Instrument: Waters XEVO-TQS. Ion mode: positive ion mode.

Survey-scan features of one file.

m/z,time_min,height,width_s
330.727,13.28,1.7e6,28
262.497,13.33,2.9e6,183
360.041,13.33,2.4e6,136
229.022,13.33,2.3e6,47
369.834,13.33,1.9e6,47
401.900,13.33,1.9e6,19
330.598,13.33,1.8e6,35
432.111,13.33,1.8e6,38
302.756,13.33,1.8e6,32
528.118,13.33,1.7e6,16
466.097,13.38,2.4e6,25
395.884,13.38,2.2e6,44
301.668,13.38,2.0e6,38
527.990,13.38,2.0e6,108
527.798,13.38,1.9e6,41
395.372,13.44,3.3e6,155
190.491,13.44,2.9e6,54
288.163,13.44,2.7e6,57
301.924,13.44,2.5e6,70
528.182,13.44,2.3e6,60
465.905,13.44,2.3e6,41
401.644,13.44,1.8e6,28
431.791,13.49,3.2e6,95
329.894,13.49,2.1e6,38
331.751,13.49,2.0e6,41
229.086,13.49,1.7e6,25
301.988,13.49,1.6e6,25
231.327,13.54,8.2e6,206
231.391,13.54,5.3e6,19
232.223,13.54,2.7e6,41
238.687,13.54,2.6e6,57
260.833,13.54,2.5e6,76
120.214,13.54,2.3e6,79
246.688,13.54,1.9e6,35
336.551,13.54,1.8e6,25
311.653,13.59,3.1e6,218
246.752,13.59,2.3e6,47
401.964,13.59,2.3e6,57
312.293,13.59,2.1e6,60
344.872,13.59,2.1e6,38
331.815,13.59,1.8e6,25
466.225,13.59,1.8e6,28
456.561,13.59,1.7e6,38
277.858,13.59,1.6e6,35
434.799,13.59,1.5e6,25
231.647,13.65,3.3e6,301
274.658,13.65,2.2e6,19
527.862,13.65,2.0e6,22
332.071,13.65,2.0e6,32
264.865,13.65,1.8e6,22
276.706,13.65,1.8e6,38
466.033,13.70,3.0e6,70
286.883,13.70,2.4e6,101
500.596,13.70,2.3e6,54
231.519,13.70,2.1e6,32
492.723,13.70,2.1e6,25
302.052,13.70,2.0e6,41
225.822,13.70,1.8e6,28
288.483,13.70,1.8e6,51
465.841,13.70,1.6e6,44
261.153,13.75,2.9e6,130
500.724,13.75,2.6e6,174
239.071,13.75,2.4e6,41
228.830,13.75,2.3e6,63
287.139,13.75,2.1e6,38
500.980,13.80,2.5e6,73
274.914,13.80,2.5e6,79
345.128,13.80,2.2e6,32
304.996,13.80,2.1e6,79
360.617,13.80,1.7e6,25
311.845,13.86,3.5e6,54
302.116,13.86,2.0e6,22
280.866,13.86,1.9e6,28
231.455,13.91,3.2e6,98
456.817,13.91,2.5e6,297
446.128,13.91,2.2e6,44
330.854,13.91,2.2e6,22
228.958,13.91,1.9e6,32
473.074,13.91,1.7e6,28
456.881,13.96,3.3e6,278
500.788,13.96,2.9e6,259
303.012,13.96,2.8e6,32
501.236,13.96,2.7e6,44
287.651,13.96,2.6e6,25
232.927,13.96,2.5e6,79
329.958,13.96,2.4e6,95
432.175,13.96,2.3e6,47
431.919,13.96,2.3e6,152
527.990,13.96,2.1e6,57
493.171,13.96,2.1e6,51
303.076,13.96,1.8e6,41
287.971,14.02,3.3e6,76
360.169,14.02,3.0e6,92
274.978,14.02,2.9e6,57
304.932,14.02,2.4e6,16
446.000,14.02,2.2e6,54
264.673,14.02,2.1e6,41
331.943,14.02,1.8e6,38
304.740,14.02,1.8e6,28
264.737,14.02,1.6e6,25
288.611,14.07,3.0e6,275
401.900,14.07,2.5e6,41
407.725,14.07,2.4e6,51
333.543,14.07,2.4e6,51
330.086,14.07,2.2e6,41
287.779,14.07,2.1e6,57
445.680,14.07,2.0e6,32
465.713,14.07,1.9e6,28
493.107,14.07,1.9e6,73
492.851,14.12,3.3e6,32
288.547,14.12,2.3e6,66
375.274,14.12,2.2e6,28
493.043,14.12,2.0e6,28
401.836,14.12,2.0e6,47
329.702,14.12,1.9e6,25
351.016,14.12,1.5e6,28
445.808,14.17,2.3e6,38
280.802,14.17,2.1e6,25
430.702,14.17,1.8e6,28
265.057,14.17,1.8e6,38
226.078,14.23,1.8e6,35
331.047,14.23,1.4e6,28
231.967,14.28,3.4e6,161
422.894,14.28,2.6e6,47
231.583,14.28,2.4e6,60
422.958,14.28,2.3e6,28
472.882,14.28,2.3e6,63
286.755,14.28,2.3e6,32
375.210,14.28,2.0e6,22
246.816,14.28,2.0e6,32
431.663,14.28,1.7e6,22
276.642,14.28,1.6e6,22
359.529,14.33,2.5e6,47
492.659,14.33,1.6e6,22
275.170,14.33,1.6e6,25
232.095,14.38,3.3e6,367
261.089,14.38,2.7e6,66
501.172,14.38,2.5e6,111
329.766,14.38,2.0e6,38
359.465,14.38,1.9e6,22
402.092,14.38,1.8e6,35
231.775,14.44,3.7e6,155
260.769,14.44,2.7e6,70
276.962,14.44,2.5e6,63
314.981,14.44,2.2e6,28
264.801,14.44,2.0e6,44
247.136,14.44,1.8e6,54
402.860,14.44,1.5e6,19
232.223,14.49,2.5e6,54
231.519,14.49,2.4e6,54
493.043,14.49,2.2e6,28
598.716,14.49,2.0e6,32
246.688,14.49,1.9e6,57
493.235,14.49,1.7e6,25
386.603,14.54,3.0e6,32
260.897,14.54,2.9e6,253
527.926,14.54,2.5e6,35
229.022,14.54,2.1e6,32
349.736,14.54,2.0e6,32
528.054,14.54,2.0e6,35
332.071,14.54,1.8e6,41
386.923,14.54,1.6e6,25
232.287,14.60,2.4e6,38
120.214,14.60,2.3e6,25
446.000,14.60,2.0e6,22
429.422,14.60,1.9e6,22
247.008,14.60,1.9e6,32
500.852,14.60,1.8e6,25
465.905,14.65,2.2e6,38
414.957,14.65,1.9e6,25
231.839,14.70,4.1e6,171
263.201,14.70,3.5e6,127
318.822,14.70,2.7e6,44
246.752,14.70,2.4e6,35
276.706,14.70,2.3e6,19
465.969,14.70,2.3e6,35
277.922,14.70,2.2e6,32
344.872,14.70,1.7e6,16
281.122,14.75,2.5e6,22
263.265,14.75,1.8e6,41
290.787,14.75,1.8e6,38
430.702,14.86,2.2e6,22
265.057,14.86,1.8e6,16
261.153,14.91,2.5e6,19
407.533,14.91,2.5e6,16
191.387,14.91,2.2e6,16
304.804,15.07,3.4e6,28
287.971,15.07,3.3e6,22
302.052,15.07,3.1e6,16
303.140,15.07,3.1e6,73
287.843,15.07,2.6e6,25
287.715,15.12,4.1e6,19
119.638,15.12,4.0e6,16
431.855,15.12,3.4e6,22
302.884,15.12,2.7e6,127
120.086,15.18,7.3e6,49
330.919,15.18,3.4e6,63
166.553,15.23,8.4e6,32
190.555,15.23,7.6e6,38
120.022,15.23,6.5e6,32
119.958,15.23,6.4e6,28
191.323,15.23,6.2e6,44
316.005,15.23,5.2e6,44
312.037,15.23,4.8e6,28
120.214,15.23,4.7e6,28
315.749,15.23,4.4e6,28
311.845,15.23,4.3e6,32
311.973,15.23,4.1e6,57
457.009,15.28,8.3e6,16
457.201,15.28,8.0e6,16
202.140,15.28,7.1e6,28
385.579,15.28,6.9e6,41
385.707,15.28,6.8e6,38
264.865,15.28,6.8e6,19
456.753,15.28,6.8e6,16
336.807,15.28,6.7e6,25
337.191,15.28,6.5e6,25
202.076,15.28,6.5e6,64
457.137,15.28,6.4e6,19
401.772,15.28,6.3e6,32
120.150,15.28,6.3e6,41
336.871,15.28,6.2e6,32
288.931,15.28,6.2e6,32
385.515,15.28,6.1e6,35
430.190,15.28,5.9e6,35
330.086,15.28,5.8e6,39
363.881,15.28,5.7e6,19
337.127,15.28,5.7e6,19
264.929,15.28,5.6e6,28
166.489,15.28,5.6e6,32
336.743,15.28,5.5e6,35
456.945,15.28,5.5e6,13
456.881,15.28,5.5e6,22
314.789,15.28,5.5e6,28
289.059,15.28,5.3e6,54
337.063,15.28,5.2e6,44
401.964,15.28,5.2e6,44
288.611,15.28,5.0e6,32
291.043,15.28,5.0e6,28
329.830,15.28,5.0e6,41
286.691,15.28,5.0e6,35
330.214,15.28,5.0e6,28
401.900,15.28,4.9e6,41
288.995,15.28,4.9e6,44
148.440,15.28,4.9e6,35
401.836,15.28,4.8e6,35
423.022,15.28,4.7e6,28
336.999,15.28,4.5e6,38
288.803,15.28,4.5e6,41
359.209,15.33,8.1e6,47
385.835,15.33,7.6e6,38
386.027,15.33,7.4e6,52
385.963,15.33,7.1e6,55
264.993,15.33,7.1e6,38
385.643,15.33,7.1e6,25
386.091,15.33,6.7e6,68
314.853,15.33,6.6e6,28
429.934,15.33,6.3e6,51
314.981,15.33,6.3e6,32
331.110,15.33,6.2e6,32
315.045,15.33,6.1e6,32
202.204,15.33,6.0e6,83
314.725,15.33,5.9e6,41
351.144,15.33,5.9e6,32
314.597,15.33,5.7e6,28
287.011,15.33,5.3e6,35
315.173,15.33,5.2e6,28
314.917,15.33,5.2e6,45
331.174,15.33,5.1e6,22
375.210,15.33,5.1e6,42
374.698,15.33,5.0e6,44
288.867,15.33,5.0e6,60
202.268,15.33,5.0e6,28
374.634,15.33,4.9e6,58
315.237,15.33,4.8e6,25
364.009,15.33,4.8e6,49
434.991,15.33,4.7e6,22
435.055,15.33,4.7e6,19
312.101,15.33,4.7e6,41
432.111,15.33,4.5e6,35
330.022,15.33,4.5e6,38
201.820,15.33,4.5e6,28
337.255,15.33,4.5e6,32
311.909,15.33,4.4e6,41
407.725,15.33,4.4e6,54
336.935,15.33,4.4e6,32
407.661,15.33,4.4e6,35
329.766,15.33,4.3e6,32
385.451,15.33,4.3e6,38
364.073,15.33,4.3e6,25
330.854,15.33,4.3e6,51
435.183,15.33,4.2e6,25
301.988,15.33,4.2e6,51
286.819,15.33,4.2e6,38
431.919,15.33,4.2e6,32
351.208,15.33,4.1e6,19
302.820,15.33,4.1e6,32
408.109,15.33,4.1e6,41
395.308,15.33,3.9e6,38
336.679,15.33,3.9e6,32
434.799,15.33,3.8e6,32
407.853,15.33,3.8e6,106
407.917,15.33,3.8e6,90
287.651,15.33,3.8e6,38
345.000,15.33,3.7e6,28
408.173,15.33,3.6e6,66
315.813,15.33,3.5e6,44
117.589,15.39,7.2e6,83
385.771,15.39,6.5e6,41
375.018,15.39,6.5e6,71
394.732,15.39,6.3e6,28
374.570,15.39,6.3e6,61
287.075,15.39,6.2e6,28
315.109,15.39,5.9e6,41
288.163,15.39,5.7e6,25
289.123,15.39,5.6e6,22
350.888,15.39,5.3e6,28
288.099,15.39,5.0e6,38
201.948,15.39,5.0e6,96
434.927,15.39,4.6e6,25
374.762,15.39,4.5e6,55
288.227,15.39,4.4e6,13
350.760,15.39,4.4e6,25
286.755,15.39,4.3e6,47
402.028,15.39,4.3e6,25
359.337,15.39,4.1e6,47
315.941,15.39,4.1e6,28
402.092,15.39,4.0e6,44
435.119,15.39,3.6e6,25
351.016,15.39,3.6e6,32
351.976,15.39,3.4e6,25
119.766,15.44,6.6e6,32
386.155,15.44,6.5e6,44
119.702,15.44,5.5e6,28
288.035,15.44,5.3e6,38
287.971,15.44,5.0e6,13
149.336,15.44,4.9e6,38
287.779,15.44,4.9e6,32
386.219,15.44,4.9e6,47
286.883,15.44,4.5e6,51
202.012,15.44,4.5e6,131
330.982,15.44,4.0e6,64
287.715,15.44,4.0e6,19
387.115,15.44,3.8e6,25
289.187,15.44,3.8e6,35
145.112,15.44,3.4e6,19
202.332,15.44,3.3e6,22
118.357,15.49,5.4e6,137
119.830,15.49,5.3e6,147
201.884,15.49,4.6e6,112
314.661,15.49,3.9e6,41
331.047,15.49,3.5e6,35
374.826,15.54,6.9e6,49
374.954,15.54,6.0e6,74
375.082,15.54,5.5e6,61
392.171,15.54,4.6e6,22
407.981,15.54,4.6e6,47
346.728,15.60,8.3e6,25
346.600,15.60,8.2e6,17
373.738,15.60,8.1e6,36
374.506,15.60,7.7e6,45
373.674,15.60,5.2e6,30
374.890,15.60,5.2e6,49
375.146,15.60,5.1e6,42
346.984,15.65,8.4e6,32
375.850,15.65,8.2e6,26
326.118,15.65,7.1e6,17
326.054,15.65,6.9e6,30
335.015,15.65,6.8e6,26
335.271,15.65,6.2e6,20
375.722,15.65,6.2e6,39
91.155,15.65,6.1e6,14
325.862,15.65,5.3e6,26
375.274,15.65,4.6e6,26
325.926,15.70,6.4e6,20
268.129,15.70,6.1e6,58
250.976,15.70,5.2e6,137
250.592,15.70,4.8e6,115
250.720,15.70,4.7e6,121
240.543,15.70,4.5e6,17
233.759,15.70,3.0e6,36
267.809,15.76,6.6e6,118
267.937,15.76,6.4e6,83
267.745,15.76,5.6e6,64
268.001,15.83,6.7e6,30
267.873,15.83,6.4e6,112
268.065,15.83,5.6e6,39
268.193,15.83,5.3e6,36
337.191,15.83,3.3e6,20
722.054,15.88,8.2e6,14
722.118,15.88,7.8e6,14
458.097,15.88,7.2e6,19
721.542,15.88,7.0e6,14
458.225,15.88,6.8e6,19
458.161,15.88,6.4e6,22
721.670,15.88,6.3e6,14
458.417,15.88,6.2e6,13
457.905,15.88,5.9e6,19
458.033,15.88,5.9e6,16
458.353,15.88,5.8e6,16
